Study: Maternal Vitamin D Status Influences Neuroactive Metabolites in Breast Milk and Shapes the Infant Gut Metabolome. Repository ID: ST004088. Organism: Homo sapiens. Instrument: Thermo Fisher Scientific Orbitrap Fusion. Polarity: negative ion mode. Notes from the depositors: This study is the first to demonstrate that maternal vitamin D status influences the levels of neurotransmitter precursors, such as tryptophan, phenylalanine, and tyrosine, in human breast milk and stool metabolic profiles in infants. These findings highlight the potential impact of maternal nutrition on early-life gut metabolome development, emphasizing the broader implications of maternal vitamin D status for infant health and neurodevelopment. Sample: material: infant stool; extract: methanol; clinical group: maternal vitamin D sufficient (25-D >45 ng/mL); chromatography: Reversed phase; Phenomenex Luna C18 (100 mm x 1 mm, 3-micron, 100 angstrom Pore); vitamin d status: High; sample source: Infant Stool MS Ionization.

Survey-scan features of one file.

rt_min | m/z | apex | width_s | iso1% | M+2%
14.12 | 139.0764 | 5.0e4 | 8 | 11 | -
14.12 | 165.0193 | 7.2e4 | 23 | - | -
14.12 | 327.9884 | 4.8e4 | 6 | 15 | -
14.12 | 341.9989 | 1.9e4 | 8 | - | -
14.15 | 144.0666 | 6.9e4 | 33 | - | -
14.15 | 117.0192 | 6.1e4 | 11 | - | -
14.15 | 143.0713 | 1.8e4 | 120 | - | -
14.15 | 184.9843 | 2.6e4 | 977 | - | -
14.16 | 255.1351 | 3.0e4 | 8 | 16 | -
14.17 | 102.9487 | 6.0e4 | 2 | - | -
14.17 | 282.9910 | 5.9e4 | 2 | - | -
14.17 | 134.8648 | 3.3e4 | 2 | - | -
14.17 | 498.7839 | 2.1e4 | 5 | - | -
14.17 | 202.0715 | 2.0e4 | 12 | - | -
14.17 | 230.9961 | 1.8e4 | 3 | - | -
14.18 | 338.8586 | 1.0e5 | 2 | - | -
14.18 | 482.7890 | 3.9e4 | 2 | - | -
14.18 | 340.8540 | 3.6e4 | 2 | - | -
14.18 | 334.8631 | 3.5e4 | 2 | - | -
14.18 | 123.9464 | 3.2e4 | 3 | - | -
14.18 | 453.7861 | 3.1e4 | 2 | - | -
14.18 | 188.9331 | 3.0e4 | 3 | - | -
14.18 | 484.7893 | 2.6e4 | 2 | - | -
14.18 | 240.9109 | 2.5e4 | 3 | - | -
14.18 | 308.8637 | 2.5e4 | 2 | - | -
14.18 | 144.9433 | 2.3e4 | 2 | - | -
14.18 | 194.9243 | 2.3e4 | 3 | - | -
14.18 | 305.8605 | 2.1e4 | 3 | - | -
14.18 | 321.8717 | 2.1e4 | 3 | - | -
14.18 | 455.7865 | 1.9e4 | 2 | - | -
14.19 | 231.9317 | 6.3e4 | 5 | - | -
14.19 | 309.8562 | 2.4e4 | 24 | - | -
14.19 | 203.9366 | 3.5e4 | 7 | - | -
14.19 | 278.0710 | 2.5e4 | 10 | - | -
14.20 | 456.1717 | 5.9e4 | 10 | - | -
14.20 | 587.2871 | 1.9e4 | 11 | 43 | -
14.21 | 603.2318 | 1.9e4 | 12 | - | -
14.23 | 246.0772 | 3.5e4 | 8 | 15 | -
14.24 | 189.0768 | 1.1e5 | 10 | 8 | -
14.24 | 602.2285 | 7.0e4 | 11 | - | -
14.24 | 185.0819 | 4.4e4 | 36 | - | -
14.24 | 535.3754 | 2.3e4 | 8 | 35 | -
14.24 | 192.0666 | 2.0e4 | 10 | 17 | -
14.25 | 291.1813 | 9.9e4 | 9 | 19 | -
14.25 | 320.0997 | 4.1e4 | 8 | 15 | -
14.25 | 368.0917 | 1.8e4 | 7 | 17 | -
14.26 | 144.0666 | 6.2e4 | 8 | - | -
14.27 | 280.1190 | 2.0e4 | 8 | - | -
14.27 | 239.9030 | 2.0e4 | 25 | - | -
14.28 | 261.8510 | 2.9e4 | 14 | - | -
14.29 | 275.1402 | 1.9e4 | 8 | - | -
14.30 | 145.0506 | 5.0e4 | 12 | - | -
14.30 | 117.9286 | 4.7e4 | 16 | - | -
14.30 | 509.2691 | 4.3e4 | 8 | - | -
14.32 | 117.0192 | 6.0e4 | 5 | - | -
14.32 | 335.1610 | 5.2e4 | 11 | 19 | -
14.32 | 225.8973 | 2.6e4 | 15 | - | -
14.32 | 206.9727 | 2.5e4 | 17 | - | -
14.33 | 428.2110 | 6.5e4 | 7 | 23 | -
14.33 | 341.9990 | 3.0e4 | 13 | - | -
14.34 | 567.3144 | 3.3e4 | 8 | 31 | -
14.34 | 283.1551 | 3.3e4 | 9 | 13 | -
14.35 | 145.0506 | 5.0e4 | 7 | - | -
14.36 | 352.8532 | 8.1e4 | 15 | - | -
14.36 | 174.9560 | 6.7e4 | 46 | - | -
14.36 | 112.9855 | 5.7e4 | 21 | - | -
14.37 | 147.0451 | 5.6e4 | 2 | - | -
14.37 | 117.9286 | 4.6e4 | 5 | - | -
14.37 | 289.1657 | 2.6e4 | 8 | 19 | -
14.37 | 468.1303 | 1.8e4 | 14 | - | -
14.38 | 529.3383 | 3.1e4 | 9 | 36 | -
14.38 | 545.3427 | 2.3e4 | 7 | 18 | -
14.38 | 207.9311 | 1.1e5 | 10 | - | -
14.39 | 202.0714 | 2.1e4 | 7 | - | -
14.40 | 544.3394 | 6.5e4 | 8 | - | -
14.40 | 303.0985 | 4.1e4 | 7 | - | -
14.41 | 117.0192 | 5.5e4 | 5 | - | -
14.41 | 165.0506 | 2.2e4 | 7 | - | -
14.42 | 317.1140 | 9.7e4 | 11 | 16 | -
14.44 | 145.0506 | 4.4e4 | 3 | - | -
14.44 | 202.0715 | 1.8e4 | 9 | - | -
14.45 | 305.9836 | 2.2e4 | 8 | - | -
14.45 | 233.0431 | 8.6e4 | 9 | 11 | -
14.45 | 353.1003 | 4.0e4 | 7 | - | -
14.46 | 396.0304 | 3.1e4 | 6 | - | -
14.46 | 273.1246 | 2.6e4 | 9 | 22 | -
14.47 | 384.0299 | 1.1e5 | 7 | 17 | -
14.47 | 331.1185 | 9.3e4 | 5 | 22 | -
14.47 | 426.9054 | 1.8e4 | 10 | 21 | -
14.48 | 264.9806 | 7.4e4 | 9 | - | -
14.49 | 266.9810 | 2.6e4 | 8 | 14 | 49
14.50 | 272.0235 | 7.5e4 | 13 | 12 | -
14.50 | 295.0134 | 2.3e4 | 10 | - | -
14.51 | 117.0192 | 5.0e4 | 3 | - | -
14.51 | 165.0524 | 2.7e4 | 2 | - | -
14.52 | 359.1245 | 5.8e4 | 8 | - | -
14.53 | 280.0872 | 1.9e4 | 7 | - | -
14.55 | 145.0505 | 4.3e4 | 6 | - | -
14.55 | 202.1081 | 3.0e4 | 4 | - | -
14.56 | 245.0930 | 1.3e5 | 9 | - | -
